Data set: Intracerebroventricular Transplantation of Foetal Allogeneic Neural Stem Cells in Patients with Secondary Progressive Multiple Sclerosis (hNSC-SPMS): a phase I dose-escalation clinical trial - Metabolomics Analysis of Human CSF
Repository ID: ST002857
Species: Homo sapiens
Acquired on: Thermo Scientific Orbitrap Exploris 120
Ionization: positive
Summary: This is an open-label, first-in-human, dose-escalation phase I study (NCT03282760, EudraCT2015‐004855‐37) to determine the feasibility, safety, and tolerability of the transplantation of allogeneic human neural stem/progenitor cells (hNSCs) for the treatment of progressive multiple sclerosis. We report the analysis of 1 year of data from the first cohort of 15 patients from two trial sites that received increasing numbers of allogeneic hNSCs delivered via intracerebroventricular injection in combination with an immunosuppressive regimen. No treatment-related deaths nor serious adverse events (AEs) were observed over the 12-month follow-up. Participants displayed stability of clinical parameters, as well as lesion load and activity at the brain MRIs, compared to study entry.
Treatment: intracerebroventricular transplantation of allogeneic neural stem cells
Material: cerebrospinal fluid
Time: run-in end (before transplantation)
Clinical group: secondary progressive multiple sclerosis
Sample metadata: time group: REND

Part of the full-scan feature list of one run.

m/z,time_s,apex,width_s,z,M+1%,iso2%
130.050,55,2.3e6,1,1,5,-
165.055,55,1.1e6,2,1,8,-
171.149,55,9.6e5,2,1,11,-
172.977,57,1.1e6,9,-,-,-
371.101,58,1.7e6,68,1,22,16
132.102,60,5.9e6,8,1,6,-
100.510,75,1.0e6,63,-,-,-
158.961,79,1.6e6,47,-,-,-
99.512,83,2.5e6,60,-,-,-
87.004,85,1.3e6,55,-,-,-
166.086,87,3.0e6,15,-,-,-
159.969,89,1.4e6,59,-,-,-
77.999,91,9.8e5,61,-,-,-
217.105,104,2.6e6,2,1,9,-
195.123,104,1.2e6,2,1,10,-
384.115,104,1.8e6,1,1,15,-
258.116,106,1.1e6,1,-,-,-
261.131,107,1.4e7,1,1,11,-
239.149,107,1.3e7,1,1,12,-
284.207,107,3.6e6,1,1,12,-
185.128,107,3.4e6,1,1,10,-
256.176,107,2.3e6,1,1,9,-
207.110,107,2.1e6,1,1,10,-
121.966,107,1.2e6,22,-,-,-
172.133,107,3.0e7,1,1,10,-
205.097,107,1.2e7,1,1,11,-
188.071,107,9.9e6,1,1,11,-
154.123,107,1.9e6,1,-,-,-
181.072,107,7.7e6,1,1,8,-
74.096,107,1.8e6,59,1,2,-
305.157,107,6.2e6,1,1,12,-
300.202,107,5.3e6,1,1,11,-
283.175,107,4.6e6,1,1,12,-
328.233,107,1.4e6,1,-,-,-
95.061,108,2.7e6,2,1,5,-
344.228,108,3.8e6,1,1,14,-
349.183,108,2.0e6,1,-,-,-
327.201,108,1.2e6,1,-,-,-
231.120,109,2.1e6,1,-,-,-
388.254,109,1.8e6,1,-,-,-
209.138,109,1.3e6,1,-,-,-
158.118,109,1.0e6,1,-,-,-
99.513,109,1.7e6,2,-,-,-
245.100,109,9.9e5,1,-,-,-
130.159,109,3.4e6,2,1,8,-
275.147,109,1.9e6,1,-,-,-
253.165,109,1.2e6,1,-,-,-
241.204,110,2.0e6,1,2,23,-
195.088,110,1.3e7,1,1,8,-
229.105,110,2.5e6,1,-,-,-
360.138,110,1.8e6,1,-,-,-
114.092,110,1.6e6,1,-,-,-
243.120,110,1.3e6,1,-,-,-
289.126,110,1.1e6,1,-,-,-
197.128,110,1.1e6,1,-,-,-
202.048,110,3.2e6,1,-,-,-
180.100,110,3.1e6,1,1,10,-
163.039,110,2.1e6,1,-,-,-
215.125,110,2.0e6,1,-,-,-
158.118,110,1.5e6,1,-,-,-
245.136,111,1.3e6,2,-,-,-
223.154,111,1.1e6,2,-,-,-
180.102,111,1.4e6,1,-,-,-
273.131,111,3.9e6,1,-,-,-
403.233,111,5.4e6,86,1,22,-
342.127,111,1.2e6,2,1,18,-
131.974,112,1.0e6,64,-,-,-
98.512,112,2.5e7,65,-,-,-
99.014,112,1.8e6,64,-,-,-
312.202,112,1.6e6,1,-,-,-
99.512,112,1.5e6,5,-,-,-
97.515,112,1.5e6,64,-,-,-
89.507,113,1.4e7,65,-,-,-
171.099,113,2.2e6,2,-,-,-
118.528,113,1.2e6,66,-,-,-
194.115,113,3.6e7,1,1,10,-
172.133,113,3.1e7,1,1,10,-
155.107,113,2.9e6,1,1,9,-
173.117,113,1.9e6,1,1,10,-
109.101,113,1.4e6,1,-,-,-
113.964,114,5.6e6,15,1,2,-
111.020,114,4.1e6,15,-,-,-
110.522,114,2.3e6,13,-,-,-
109.023,114,1.7e6,12,-,-,-
154.990,114,5.4e6,12,1,5,-
273.167,114,4.5e6,1,1,12,-
251.185,114,1.4e6,1,-,-,-
110.020,115,2.6e7,13,1,0,-
283.115,115,1.3e6,1,-,-,-
208.131,115,1.1e6,1,-,-,-
252.123,115,1.9e6,1,-,-,-
425.215,115,1.8e6,22,-,-,-
274.105,115,1.8e6,1,-,-,-
112.018,116,1.7e6,15,-,-,-
182.985,116,9.3e6,2,1,5,6
284.056,116,5.3e6,1,-,-,-
141.959,116,4.1e6,2,1,3,-
167.055,117,7.4e6,1,1,4,7
149.045,117,5.8e6,1,1,5,7
190.071,117,3.6e6,1,1,7,7
